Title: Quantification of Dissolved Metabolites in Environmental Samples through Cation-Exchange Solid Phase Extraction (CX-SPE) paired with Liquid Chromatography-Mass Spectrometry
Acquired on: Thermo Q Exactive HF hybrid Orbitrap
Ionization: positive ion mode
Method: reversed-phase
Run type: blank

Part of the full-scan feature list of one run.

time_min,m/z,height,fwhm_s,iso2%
0.62,102.034,1.0e7,1,-
0.62,122.547,2.9e6,1,-
0.62,154.990,2.4e6,1,-
0.62,223.988,6.2e5,1,-
0.63,214.089,1.1e8,2,4
0.63,118.065,2.0e7,1,-
0.63,164.921,6.6e6,2,-
0.63,158.027,6.5e6,2,-
0.63,141.000,4.0e6,2,-
0.63,215.089,7.3e5,2,-
0.63,212.074,6.8e5,2,-
0.64,142.948,1.6e6,2,-
0.64,111.021,1.6e6,2,-
0.64,139.988,5.9e5,2,-
0.64,303.884,5.0e5,1,-
0.64,112.018,4.9e5,2,-
0.64,164.930,3.1e6,2,-
0.64,156.954,1.1e6,2,-
0.64,238.976,1.0e6,2,-
0.64,148.926,8.3e5,2,-
0.64,151.035,6.5e5,2,-
0.65,206.894,1.6e6,2,-
0.65,208.891,1.0e6,2,-
0.65,274.881,9.2e5,2,-
0.65,241.924,7.9e5,2,-
0.65,276.878,6.6e5,2,-
0.65,400.827,6.6e5,2,-
0.65,402.824,6.2e5,2,-
0.65,468.815,5.5e5,2,-
0.65,470.812,5.3e5,2,-
0.65,538.799,5.0e5,2,-
0.65,334.837,5.0e5,2,-
0.65,536.802,4.9e5,2,-
0.65,410.856,1.7e6,2,-
0.65,342.869,1.4e6,2,-
0.65,309.911,1.3e6,2,-
0.65,412.853,1.2e6,2,-
0.65,377.898,9.2e5,2,-
0.65,344.866,9.0e5,2,-
0.65,184.949,8.3e5,2,-
0.65,224.991,7.3e5,2,-
0.65,292.929,5.6e5,3,-
0.65,148.935,5.3e5,2,-
0.65,278.893,5.3e5,2,-
0.65,311.908,5.1e5,2,-
0.65,96.922,5.0e5,2,-
0.66,183.965,1.6e7,2,5
0.66,216.923,1.3e7,2,34
0.66,251.952,2.5e6,2,-
0.66,284.910,1.9e6,2,-
0.66,478.844,1.4e6,2,-
0.66,546.831,1.3e6,2,-
0.66,232.897,1.1e6,3,-
0.66,480.840,9.0e5,2,-
0.66,513.874,8.1e5,2,-
0.66,445.886,7.8e5,2,-
0.66,206.931,6.1e5,2,-
0.66,286.907,5.8e5,2,-
0.66,420.885,5.4e6,2,29
0.66,319.940,5.0e6,2,4
0.66,352.897,4.9e6,2,34
0.66,387.927,2.2e6,2,-
0.66,523.902,1.5e6,2,-
0.66,220.934,1.4e6,2,-
0.66,614.818,1.1e6,2,69
0.66,682.806,9.2e5,2,63
0.66,199.939,7.8e5,3,-
0.66,750.793,6.9e5,2,-
0.66,436.859,6.3e5,2,-
0.66,581.861,6.3e5,2,-
0.66,818.781,6.1e5,2,-
0.66,368.871,5.9e5,2,-
0.66,752.790,5.7e5,3,-
0.66,649.848,5.3e5,2,-
0.66,717.836,5.1e5,2,-
0.67,488.872,3.8e6,2,34
0.67,556.860,3.5e6,2,29
0.67,624.847,3.1e6,2,29
0.67,692.835,2.3e6,2,27
0.67,288.922,2.1e6,2,-
0.67,455.915,1.8e6,2,-
0.67,760.822,1.6e6,2,33
0.67,828.810,1.2e6,2,36
0.67,591.890,9.8e5,2,-
0.67,356.909,9.3e5,2,-
0.67,424.897,9.3e5,2,-
0.67,659.877,7.9e5,2,-
0.67,492.884,6.0e5,2,-
0.67,727.864,5.9e5,2,-
0.67,504.846,5.0e5,2,-
0.67,226.951,6.9e7,2,1
0.67,158.964,1.6e7,2,1
0.67,362.926,1.6e7,2,2
0.67,430.914,1.4e7,2,3
0.67,90.977,1.3e7,3,-
0.67,498.901,9.2e6,2,-
0.67,294.939,8.9e6,2,-
0.67,566.889,7.2e6,2,3
0.67,242.925,6.2e6,2,-
0.67,634.876,5.0e6,2,-
